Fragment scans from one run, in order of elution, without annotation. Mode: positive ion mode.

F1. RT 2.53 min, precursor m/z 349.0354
67.0548 5
69.0705 3
69.9925 3
81.0706 6
93.0705 5
95.0863 5
97.0654 6
105.0710 3
107.0498 3
119.9870 3
121.0654 6
123.0807 5
133.1007 4
137.0462 5
295.2022 4
349.0371 100

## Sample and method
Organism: Mus musculus
Mass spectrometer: Q Exactive Plus
Sample: health: healthy; treatment: uninfected control; material: lung tissue; method: C8 reverse phase, positive polarity, ddMS2, Q Exactive Plus; extract: methanol-water then dichloromethane-methanol
Study: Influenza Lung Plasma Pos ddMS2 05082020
